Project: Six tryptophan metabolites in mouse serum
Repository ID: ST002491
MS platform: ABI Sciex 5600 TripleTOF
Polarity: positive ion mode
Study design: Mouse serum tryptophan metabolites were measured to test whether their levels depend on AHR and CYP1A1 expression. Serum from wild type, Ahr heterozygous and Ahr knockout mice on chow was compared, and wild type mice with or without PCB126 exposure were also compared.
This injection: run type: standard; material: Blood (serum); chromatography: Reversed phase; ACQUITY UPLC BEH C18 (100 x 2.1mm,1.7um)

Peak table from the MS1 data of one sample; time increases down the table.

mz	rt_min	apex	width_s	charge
193.1577	10.30	3.2e2	14	-
390.2548	10.30	3.1e2	31	-
336.1254	10.30	2.1e2	19	-
309.1284	10.30	2.0e2	21	-
202.2180	10.30	1.7e2	19	-
426.3080	10.30	1.7e2	17	-
153.0554	10.30	1.4e2	100	-
91.5046	10.30	1.1e2	48	-
184.8853	10.30	9.0e1	10	-
69.0446	10.30	8.3e1	112	-
313.0969	10.34	4.0e2	17	-
139.1112	10.34	2.4e2	19	-
257.1358	10.38	6.1e2	29	-
332.2133	10.38	9.5e1	14	-
311.1475	10.42	1.6e2	24	-
365.1929	10.42	1.5e2	48	-
355.1095	10.42	1.5e2	31	-
193.1221	10.42	1.1e2	36	-
257.2471	10.42	8.9e1	17	-
223.1702	10.42	7.1e1	14	-
266.1731	10.46	1.1e3	10	-
244.1904	10.46	1.1e3	10	-
315.1113	10.46	6.7e2	7	-
184.0577	10.46	3.8e2	36	-
245.1927	10.46	3.7e2	14	-
371.1004	10.46	3.3e2	67	-
299.1460	10.46	3.0e2	33	-
81.9373	10.46	2.9e2	33	-
156.9656	10.46	2.9e2	69	-
213.1473	10.46	2.7e2	14	-
251.1648	10.46	2.7e2	10	-
150.1272	10.46	2.3e2	12	-
293.1729	10.46	2.3e2	12	-
372.1030	10.46	2.2e2	12	-
351.2401	10.46	2.0e2	19	-
53.8439	10.46	1.9e2	24	-
225.9130	10.46	1.8e2	21	-
307.1513	10.46	1.8e2	21	-
349.1983	10.46	1.8e2	26	-
269.1348	10.46	1.6e2	12	-
167.9170	10.46	1.6e2	31	-
277.1420	10.46	1.6e2	29	-
234.0961	10.46	1.5e2	36	-
117.9585	10.46	1.5e2	26	-
204.0976	10.46	1.3e2	10	-
243.8824	10.46	1.3e2	21	-
291.1567	10.46	9.2e1	12	-
221.1131	10.46	9.0e1	12	-
123.0797	10.46	7.4e1	40	-
262.2363	10.49	4.2e2	14	-
241.8843	10.49	3.3e2	62	-
140.9942	10.49	2.4e2	10	-
267.1547	10.49	1.6e2	19	-
158.0029	10.49	1.3e2	17	-
316.1795	10.49	1.3e2	50	-
249.1458	10.49	1.2e2	83	-
67.5218	10.49	7.9e1	33	-
388.2063	10.49	6.1e1	29	-
236.1625	10.53	6.3e2	17	-
55.0081	10.53	3.2e2	24	-
331.1062	10.57	4.1e2	7	-
214.1802	10.57	2.6e2	17	-
369.1928	10.57	1.4e2	14	-
271.1520	10.61	3.7e2	50	-
207.1358	10.61	2.0e2	45	-
193.0854	10.61	1.3e2	12	-
307.1901	10.61	1.2e2	24	-
223.1332	10.61	7.3e1	26	-
274.1721	10.61	7.3e1	21	-
417.2443	10.65	3.4e2	14	-
313.1611	10.65	2.4e2	12	-
256.0813	10.65	2.2e2	10	-
263.1603	10.65	2.1e2	14	-
148.9323	10.65	1.7e2	24	-
139.9887	10.65	1.6e2	14	-
219.8982	10.65	1.5e2	21	-
69.0114	10.65	1.5e2	119	-
131.9670	10.65	1.3e2	36	-
373.1816	10.65	1.3e2	24	-
183.1015	10.65	1.1e2	21	-
252.1594	10.65	1.0e2	26	-
357.1201	10.69	9.7e2	10	-
780.5459	10.69	4.3e2	24	-
130.0650	10.69	4.1e2	7	-
333.1241	10.69	3.4e2	17	-
309.2280	10.69	3.2e2	31	-
401.2161	10.69	2.8e2	12	-
87.9356	10.69	2.0e2	14	-
253.1425	10.69	2.0e2	7	-
251.1236	10.69	2.0e2	17	-
383.2041	10.69	1.6e2	17	-
425.1662	10.69	1.5e2	24	-
235.1297	10.69	1.4e2	26	-
140.9984	10.69	1.1e2	17	-
237.1078	10.69	1.1e2	17	-
223.1664	10.69	1.0e2	21	-
112.0059	10.69	8.4e1	33	-
209.1157	10.69	8.1e1	52	-
261.1070	10.73	5.4e2	14	-
137.9643	10.77	1.1e2	36	-
317.1325	10.81	1.3e2	17	-
355.1049	10.81	1.3e2	19	-
417.2088	10.81	1.1e2	14	-
484.3506	10.81	1.0e2	14	-
500.2766	10.81	9.4e1	26	-
251.1607	10.81	7.5e1	21	-
273.1663	10.85	4.4e2	67	-
387.2344	10.85	3.8e2	10	-
197.0786	10.85	2.9e2	119	-
303.8834	10.85	2.5e2	45	-
79.0211	10.85	1.7e2	33	-
195.1368	10.85	1.4e2	24	-
242.8843	10.85	1.3e2	36	-
80.0491	10.85	1.2e2	105	-
121.9667	10.85	1.0e2	33	-
139.1104	10.85	9.5e1	40	-
151.0340	10.85	6.6e1	31	-
227.1250	10.89	7.8e2	12	-
784.5836	10.89	6.7e2	10	-
67.0216	10.89	3.0e2	340	-
526.2888	10.89	3.0e2	40	-
415.2288	10.89	2.6e2	21	-
171.9927	10.89	2.2e2	21	-
138.9768	10.89	2.0e2	26	-
356.2810	10.89	1.9e2	14	-
313.1411	10.89	1.8e2	33	-
221.1532	10.89	1.3e2	57	-
249.1451	10.89	1.1e2	19	-
70.9910	10.89	9.1e1	48	-
101.0592	10.89	8.7e1	14	-
115.9390	10.89	6.2e1	14	-
156.0430	10.93	7.4e1	26	-
163.0763	10.97	1.4e2	95	-
261.1099	11.01	6.3e2	14	-
251.1842	11.01	1.4e2	14	-
285.1674	11.01	1.2e2	19	-
139.9872	11.01	9.5e1	36	-
186.9561	11.05	5.9e2	64	-
413.2673	11.05	5.7e2	10	-
335.1262	11.05	5.6e2	55	-
329.1922	11.05	4.2e2	31	-
431.2621	11.05	4.1e2	14	-
414.2686	11.05	3.6e2	17	-
265.1800	11.05	2.9e2	31	-
323.1828	11.05	2.9e2	19	-
313.1620	11.05	2.7e2	21	-
243.8850	11.05	2.6e2	17	-
371.3156	11.05	2.6e2	12	-
186.9798	11.05	2.5e2	14	-
327.1796	11.05	2.5e2	12	-
320.1661	11.05	2.1e2	33	-
425.3126	11.05	1.9e2	12	-
520.3392	11.05	1.8e2	48	-
123.0985	11.05	1.7e2	12	-
161.0955	11.05	1.7e2	12	-
297.1653	11.05	1.5e2	19	-
171.0991	11.05	1.4e2	26	-
257.2467	11.05	1.4e2	10	-
387.2002	11.05	1.3e2	21	-
293.1694	11.05	1.1e2	21	-
73.9447	11.05	1.1e2	19	-
185.1536	11.05	1.1e2	38	-
355.1727	11.05	7.5e1	29	-
291.1151	11.09	5.2e2	14	-
353.2272	11.09	4.4e2	10	-
195.9123	11.09	2.2e2	86	-
251.1260	11.09	2.2e2	21	-
285.2783	11.09	2.0e2	14	-
140.9952	11.09	2.0e2	48	-
397.1876	11.09	2.0e2	14	-
369.1958	11.09	1.9e2	17	-
372.1029	11.09	1.8e2	31	-
249.1483	11.09	1.8e2	19	-
247.8911	11.09	1.8e2	12	-
295.8512	11.09	1.7e2	19	-
275.1609	11.09	1.4e2	24	-
171.1385	11.09	1.2e2	48	-
261.1308	11.09	1.1e2	12	-
56.9641	11.09	9.5e1	26	-
253.9071	11.09	8.0e1	26	-
89.5066	11.09	7.1e1	26	-
109.1007	11.09	6.6e1	17	-
233.1511	11.13	3.3e2	17	-
303.1135	11.13	9.0e1	21	-
373.2187	11.17	7.0e2	19	1
369.1916	11.17	1.3e2	26	-
392.8153	11.17	8.3e1	26	-
295.2270	11.17	6.9e1	24	-
181.9272	11.17	5.9e1	24	-
68.9933	11.21	3.3e2	392	-
267.1574	11.21	2.0e2	21	-
204.0979	11.21	1.9e2	26	-
353.1580	11.21	1.7e2	14	-
211.0954	11.21	1.6e2	48	-
271.1180	11.21	1.5e2	33	-
131.9670	11.21	1.4e2	36	-
332.2108	11.21	1.3e2	38	-
307.1528	11.21	1.2e2	12	-
251.1622	11.21	1.1e2	24	-
265.1419	11.21	9.2e1	19	-
